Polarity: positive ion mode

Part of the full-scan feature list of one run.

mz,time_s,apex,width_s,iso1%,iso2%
641.243,475,2.2e1,5,-,-
117.956,475,1.4e1,4,-,-
602.350,475,3.5e1,3,-,-
531.293,476,5.8e1,8,-,-
565.292,476,1.4e1,3,-,-
576.196,477,1.4e1,3,-,-
111.518,477,1.9e1,12,-,-
283.243,478,2.5e1,3,-,-
112.958,478,2.3e1,4,-,-
241.883,478,2.2e1,5,-,-
142.961,478,1.5e1,3,-,-
505.263,479,1.5e1,6,-,-
602.362,480,2.1e1,3,-,-
567.319,480,6.8e1,4,-,-
636.222,482,1.7e1,3,-,-
258.885,482,2.1e1,15,-,-
283.244,483,1.3e1,3,-,-
172.975,484,1.3e1,5,-,-
115.964,484,3.2e1,14,-,-
171.994,484,2.1e1,9,-,-
117.961,486,1.5e1,3,-,-
275.890,486,1.2e1,4,-,-
159.966,487,2.1e1,4,-,-
117.934,487,1.4e1,3,-,-
303.884,487,1.2e1,7,-,-
154.988,489,3.4e1,13,-,-
143.960,489,2.4e1,2,-,-
113.014,491,1.5e1,10,-,-
171.990,491,2.2e1,5,-,-
112.958,492,2.2e1,16,-,-
112.016,492,5.9e1,40,-,-
145.932,493,2.2e1,8,-,-
100.508,494,2.8e1,35,-,-
169.975,494,2.7e1,11,-,-
145.925,494,1.3e1,5,-,-
115.966,495,3.0e1,4,-,-
171.997,495,2.2e1,5,-,-
241.885,495,2.9e1,8,-,-
143.961,496,2.4e1,10,-,-
154.986,496,2.7e1,4,-,-
156.970,496,1.6e1,4,-,-
141.959,497,6.8e1,19,-,-
139.986,498,3.1e1,4,-,-
159.966,498,2.2e1,4,-,-
112.515,498,1.3e1,5,-,-
182.980,499,2.5e1,6,-,-
169.977,501,3.5e1,6,-,-
171.991,502,1.8e1,4,-,-
241.891,502,2.6e1,7,-,-
114.968,504,1.5e1,6,-,-
156.972,505,2.1e1,9,-,-
112.959,506,2.2e1,9,-,-
113.014,506,1.2e1,10,-,-
111.983,506,3.5e1,28,-,-
143.959,506,2.9e1,13,-,-
184.984,507,2.6e1,3,-,-
159.959,507,1.7e1,4,-,-
112.517,507,1.6e1,3,-,-
169.977,507,2.7e1,11,-,-
165.988,507,1.4e1,5,-,-
110.015,509,3.5e1,5,-,-
139.987,509,3.5e1,10,-,-
241.884,509,3.9e1,13,-,-
114.974,509,1.4e1,3,-,-
165.979,509,1.3e1,2,-,-
159.961,510,3.1e1,4,-,-
171.991,511,2.0e1,3,-,-
115.967,512,3.2e1,8,-,-
145.937,512,2.3e1,5,-,-
387.176,514,1.4e1,3,-,-
112.015,514,6.2e1,22,-,-
112.518,514,1.7e1,4,-,-
184.978,515,2.4e1,9,-,-
159.965,516,2.2e1,16,-,-
100.509,518,3.0e1,13,-,-
112.958,518,2.3e1,4,-,-
140.996,518,1.6e1,11,-,-
387.183,518,1.2e1,3,-,-
117.956,518,2.4e1,5,-,-
186.955,519,6.8e1,7,-,-
171.992,519,2.4e1,7,-,-
158.000,520,1.4e1,3,-,-
111.520,523,2.0e1,7,-,-
139.990,524,3.1e1,15,-,-
114.974,524,1.5e1,4,-,-
117.959,525,1.5e1,6,-,-
145.932,526,2.7e1,4,-,-
153.984,526,1.4e1,4,-,-
111.985,527,3.5e1,9,-,-
100.506,528,2.5e1,4,-,-
171.997,529,2.7e1,7,-,-
112.016,529,6.7e1,20,-,-
139.986,530,4.4e1,12,-,-
154.989,530,2.8e1,6,-,-
182.985,530,2.5e1,5,-,-
113.015,531,1.3e1,11,-,-
113.013,531,2.0e1,4,-,-
165.985,531,1.2e1,5,-,-
143.965,532,2.8e1,4,-,-
111.522,533,2.1e1,4,-,-
112.960,533,1.7e1,3,-,-
142.962,533,1.3e1,4,-,-
145.932,535,1.7e1,3,-,-
117.966,536,1.3e1,5,-,-
149.951,536,1.2e1,11,-,-
113.017,537,1.4e1,4,-,-
139.989,538,3.6e1,35,-,-
169.975,538,3.1e1,3,-,-
111.517,539,2.1e1,5,-,-
140.997,539,1.6e1,4,-,-
165.988,539,1.5e1,16,-,-
115.969,540,2.8e1,6,-,-
111.987,540,3.1e1,4,-,-
115.965,540,2.7e1,13,-,-
466.220,542,6.5e1,15,38,-
486.102,542,5.1e1,5,-,-
487.104,542,3.2e1,11,-,-
425.141,542,2.4e1,6,-,-
489.110,542,1.9e1,4,-,-
267.122,542,6.2e1,5,-,-
486.093,542,4.5e1,6,-,-
111.983,542,2.6e1,4,-,-
153.975,542,1.2e1,4,-,-
288.287,543,2.0e1,4,-,-
366.034,543,2.0e1,3,-,-
106.078,543,1.6e1,3,-,-
111.517,543,2.1e1,5,-,-
113.017,543,1.3e1,6,-,-
182.975,544,2.2e1,6,-,-
790.376,544,4.1e1,14,50,-
126.969,544,1.3e1,4,-,-
121.065,545,6.0e1,8,-,-
241.887,545,3.0e1,10,-,-
154.998,545,1.5e1,4,-,-
159.963,546,2.0e1,5,-,-
467.232,546,1.9e1,4,-,-
171.994,546,1.8e1,3,-,-
405.205,546,2.5e1,8,-,-
111.987,547,3.8e1,5,-,-
474.239,547,1.3e1,6,-,-
145.926,547,1.7e1,5,-,-
321.046,548,1.3e1,4,-,-
115.965,549,3.1e1,16,-,-
111.979,549,2.3e1,6,-,-
410.169,549,6.5e1,9,-,-
267.125,549,4.2e1,7,-,-
143.956,550,2.3e1,5,-,-
489.103,551,1.6e1,7,-,-
281.098,551,3.3e1,9,-,-
425.134,551,2.2e1,9,-,-
124.958,551,1.3e1,4,-,-
121.066,552,5.0e1,5,-,-
117.960,552,1.6e1,11,-,-
169.980,552,2.9e1,13,-,-
369.173,552,2.7e1,16,-,-
182.979,552,2.5e1,3,-,-
165.988,552,1.5e1,16,-,-
112.517,552,1.5e1,20,-,-
156.966,554,2.1e1,3,-,-
143.963,554,2.8e1,6,-,-
145.928,554,2.8e1,7,-,-
159.968,555,2.3e1,10,-,-
111.983,556,3.9e1,14,-,-
117.958,557,1.8e1,8,-,-
184.983,557,2.8e1,5,-,-
171.992,557,1.8e1,3,-,-
303.882,557,1.5e1,4,-,-
241.888,558,3.3e1,7,-,-
114.969,561,1.5e1,7,-,-
154.988,562,3.1e1,3,-,-
100.010,563,1.3e1,7,-,-
113.014,563,1.7e1,8,-,-
184.984,564,3.5e1,6,-,-
159.964,564,2.6e1,5,-,-
241.884,566,3.5e1,3,-,-
182.979,567,3.5e1,5,-,-
111.521,568,2.4e1,16,-,-
171.991,568,2.1e1,20,-,-
139.988,569,3.9e1,6,-,-
186.957,569,6.0e1,6,-,-
241.888,569,4.6e1,4,-,-
258.884,570,2.4e1,8,-,-
115.964,570,3.0e1,8,-,-
143.961,572,3.3e1,13,-,-
182.981,572,3.3e1,5,-,-
112.958,574,2.1e1,9,-,-
149.961,576,1.2e1,4,-,-
111.522,576,2.7e1,10,-,-
111.983,577,3.5e1,12,-,-
110.018,578,4.8e1,123,-,-
156.964,578,2.1e1,4,-,-
112.516,578,1.8e1,10,-,-
140.997,578,2.1e1,11,-,-
115.965,579,2.9e1,13,-,-
154.988,580,3.4e1,10,-,-
172.978,580,1.4e1,8,-,-
169.976,581,2.9e1,17,-,-
153.982,581,1.3e1,8,-,-
143.961,582,3.3e1,8,-,-
145.934,582,2.2e1,6,-,-
